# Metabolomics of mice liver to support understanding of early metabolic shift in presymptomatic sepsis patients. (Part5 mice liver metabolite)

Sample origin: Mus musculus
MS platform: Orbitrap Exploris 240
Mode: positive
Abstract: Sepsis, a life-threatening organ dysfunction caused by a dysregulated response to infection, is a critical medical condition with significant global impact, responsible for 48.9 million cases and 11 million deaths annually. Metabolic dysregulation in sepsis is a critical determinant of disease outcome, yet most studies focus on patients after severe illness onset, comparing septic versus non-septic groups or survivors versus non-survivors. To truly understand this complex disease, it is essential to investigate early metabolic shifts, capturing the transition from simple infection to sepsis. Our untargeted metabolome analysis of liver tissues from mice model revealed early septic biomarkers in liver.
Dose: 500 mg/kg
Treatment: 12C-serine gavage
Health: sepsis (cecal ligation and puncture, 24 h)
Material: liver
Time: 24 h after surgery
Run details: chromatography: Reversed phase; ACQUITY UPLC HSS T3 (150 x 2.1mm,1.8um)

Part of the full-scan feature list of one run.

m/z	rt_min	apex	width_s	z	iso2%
834.098	9.24	1.1e6	10	-	-
709.086	9.24	8.8e5	5	-	-
675.604	9.24	6.6e5	7	-	-
709.435	9.24	6.3e5	12	1	-
788.315	9.24	4.3e5	10	-	-
945.242	9.24	4.1e5	7	-	-
747.877	9.24	4.1e5	9	-	-
830.095	9.24	3.9e5	6	-	-
710.484	9.24	3.6e5	7	-	-
745.559	9.24	3.5e5	7	-	-
711.831	9.24	3.3e5	9	-	-
710.235	9.24	3.0e5	10	-	-
787.648	9.24	2.9e5	8	-	-
946.908	9.24	2.5e5	7	-	-
834.275	9.25	1.5e6	7	-	-
709.386	9.25	1.4e6	6	-	-
788.094	9.25	1.3e6	10	1	-
834.334	9.25	1.2e6	8	-	-
788.149	9.25	1.0e6	10	-	-
834.452	9.25	9.7e5	5	-	-
709.135	9.25	9.1e5	9	-	-
747.772	9.25	6.6e5	10	-	-
790.980	9.25	6.2e5	2	-	-
834.510	9.25	5.8e5	10	-	-
886.230	9.25	5.2e5	7	-	-
834.627	9.25	4.7e5	8	-	-
835.746	9.25	4.6e5	7	-	-
886.603	9.25	4.2e5	14	1	-
790.813	9.25	3.3e5	6	3	-
945.107	9.25	2.8e5	7	-	-
790.645	9.25	2.5e5	11	-	-
746.721	9.26	1.5e6	7	1	-
746.616	9.26	1.3e6	10	1	-
834.392	9.26	1.3e6	7	-	-
834.157	9.26	1.2e6	5	-	-
394.280	9.26	1.2e6	5	1	-
834.568	9.26	7.1e5	7	-	-
886.542	9.26	6.2e5	7	-	-
788.261	9.26	5.9e5	5	-	-
945.309	9.26	5.8e5	6	-	-
746.298	9.26	5.7e5	9	-	-
789.260	9.26	5.2e5	8	-	-
747.930	9.26	4.9e5	8	-	-
833.980	9.26	4.7e5	6	-	-
675.462	9.26	4.5e5	9	3	-
711.883	9.26	4.5e5	6	-	-
318.244	9.26	4.2e5	3	-	-
749.455	9.26	4.1e5	6	-	-
415.210	9.26	3.9e5	5	-	-
792.314	9.26	3.3e5	5	-	-
886.667	9.26	3.2e5	11	-	-
834.686	9.26	3.1e5	9	-	-
306.264	9.26	3.0e5	3	-	-
783.979	9.26	2.8e5	16	-	-
887.850	9.26	2.6e5	9	-	-
709.235	9.27	1.4e6	8	-	-
292.248	9.27	1.2e6	4	-	-
834.217	9.27	1.2e6	6	-	-
746.669	9.27	1.2e6	9	-	-
487.231	9.27	1.1e6	5	-	-
465.249	9.27	1.1e6	4	-	-
746.825	9.27	9.8e5	6	1	29
746.352	9.27	8.6e5	7	-	-
886.291	9.27	7.6e5	6	-	-
712.081	9.27	7.4e5	4	-	-
363.311	9.27	7.2e5	3	-	-
834.041	9.27	6.3e5	7	-	-
746.879	9.27	6.1e5	7	-	-
709.485	9.27	5.9e5	8	-	-
789.315	9.27	5.3e5	7	-	-
830.212	9.27	5.1e5	5	1	-
385.293	9.27	4.3e5	3	-	-
675.654	9.27	4.3e5	3	-	-
301.218	9.27	4.0e5	3	-	-
95.085	9.27	4.0e5	5	-	-
503.205	9.27	3.9e5	3	-	-
323.200	9.27	3.8e5	4	-	-
109.101	9.27	3.8e5	6	-	-
745.663	9.27	3.4e5	11	-	-
201.185	9.27	3.4e5	3	-	-
886.037	9.27	3.4e5	7	-	-
784.147	9.27	3.2e5	7	-	-
790.926	9.27	2.6e5	9	-	-
749.399	9.27	2.5e5	12	-	-
372.347	9.27	2.5e5	3	-	-
788.590	9.27	2.1e5	4	-	-
637.469	9.27	2.0e5	24	2	-
886.353	9.28	6.6e5	13	-	-
709.534	9.28	6.5e5	12	1	-
675.557	9.28	6.3e5	5	-	-
835.628	9.28	6.0e5	7	-	-
746.932	9.28	5.3e5	5	-	-
835.511	9.28	5.2e5	6	-	-
945.377	9.28	4.2e5	13	-	-
710.334	9.28	4.2e5	9	-	-
675.748	9.28	3.7e5	9	-	-
829.980	9.28	3.6e5	5	-	-
886.103	9.28	3.6e5	6	-	-
310.238	9.28	3.5e5	3	-	-
709.033	9.28	3.1e5	7	-	-
945.642	9.28	2.9e5	5	-	-
837.445	9.28	2.8e5	6	-	-
268.227	9.29	9.7e5	3	-	-
191.179	9.29	8.9e5	4	-	-
710.283	9.29	4.0e5	9	-	-
233.190	9.29	3.3e5	3	-	-
945.444	9.30	4.2e5	2	-	-
746.774	9.31	1.0e6	10	-	-
373.306	9.31	6.5e5	3	-	-
787.704	9.31	3.2e5	14	-	-
791.037	9.31	2.7e5	6	-	-
747.876	9.31	2.5e5	5	-	-
710.484	9.34	2.9e5	5	-	-
429.319	9.35	5.6e5	4	-	-
531.258	9.35	5.3e5	3	-	-
387.274	9.36	5.2e5	9	-	-
542.324	9.38	3.6e5	3	-	-
789.369	9.38	2.1e5	3	-	-
390.358	9.40	4.6e5	10	-	-
741.461	9.40	1.9e5	9	2	-
443.241	9.40	1.3e5	3	-	-
473.345	9.41	2.6e5	3	-	-
615.456	9.41	2.2e5	19	-	-
271.227	9.41	2.2e5	12	-	-
253.216	9.41	1.7e5	22	-	-
623.453	9.41	1.7e5	9	-	-
416.354	9.41	1.5e5	9	-	-
388.278	9.41	1.3e5	5	-	-
405.285	9.42	7.5e5	5	1	26
739.606	9.42	5.2e5	7	1	-
271.190	9.42	4.1e5	4	-	-
758.570	9.42	2.0e5	22	-	-
293.173	9.42	2.0e5	3	-	-
288.216	9.42	1.7e5	3	-	-
282.279	9.42	1.6e5	7	-	-
84.081	9.42	1.2e5	7	-	-
697.432	9.43	4.0e5	8	2	-
344.226	9.43	3.4e5	9	-	-
267.268	9.43	3.2e5	11	-	-
402.338	9.43	3.0e5	9	-	-
413.251	9.43	1.9e5	3	-	-
364.227	9.43	1.7e5	4	-	-
391.361	9.43	1.3e5	7	-	-
719.446	9.45	2.5e5	7	2	-
615.957	9.45	1.7e5	16	-	-
371.327	9.46	1.3e6	4	1	-
675.419	9.46	6.8e5	8	2	-
518.324	9.46	6.4e5	4	-	-
393.309	9.46	2.2e5	4	-	-
308.280	9.46	1.5e5	8	-	-
520.332	9.46	1.4e5	5	-	-
116.071	9.46	1.3e5	8	-	-
653.406	9.48	9.0e5	7	2	-
592.373	9.49	1.4e6	4	1	-
127.956	9.49	1.4e5	23	-	-
609.380	9.50	1.5e6	7	2	-
631.393	9.50	1.3e6	7	2	-
258.243	9.52	9.8e5	6	-	-
601.440	9.52	1.9e5	11	-	-
660.489	9.52	1.9e5	4	-	-
556.442	9.53	1.4e6	4	1	-
636.399	9.53	1.1e6	4	1	-
616.462	9.53	2.7e5	5	-	-
299.258	9.53	1.5e5	9	-	-
329.160	9.54	7.9e5	3	-	-
572.437	9.54	3.0e5	3	-	-
280.225	9.54	2.4e5	5	-	-
434.277	9.54	1.3e5	7	-	-
425.215	9.55	1.0e6	3	1	-
107.070	9.55	9.4e5	5	-	-
528.411	9.55	2.9e5	4	-	-
264.253	9.55	2.8e5	4	-	-
269.209	9.55	2.7e5	5	-	-
361.222	9.55	1.8e5	4	-	-
259.246	9.55	1.3e5	5	-	-
484.384	9.57	3.2e5	4	-	-
408.254	9.57	1.8e5	8	-	-
291.253	9.58	1.0e6	5	-	-
494.324	9.58	9.2e5	5	1	-
680.425	9.58	8.2e5	4	1	-
600.468	9.58	6.2e5	4	1	-
308.280	9.58	4.1e5	4	-	-
440.358	9.58	3.7e5	4	-	-
396.332	9.59	4.3e5	3	-	-
335.279	9.59	3.6e5	4	-	-
352.306	9.59	3.2e5	5	-	-
297.242	9.59	1.5e5	7	-	-
579.929	9.59	1.3e5	4	-	-
284.331	9.60	6.1e5	6	1	-
936.569	9.60	5.0e5	9	1	-
455.288	9.61	1.0e6	9	2	-
330.337	9.61	5.5e5	4	1	-
724.452	9.61	4.5e5	4	1	-
644.494	9.61	2.4e5	3	-	-
341.172	9.61	2.4e5	5	-	-
892.542	9.62	8.5e5	9	1	-
298.274	9.62	1.9e5	5	-	-
579.427	9.62	1.7e5	10	-	-
433.275	9.63	4.2e5	9	2	-
320.243	9.63	2.0e5	5	-	-
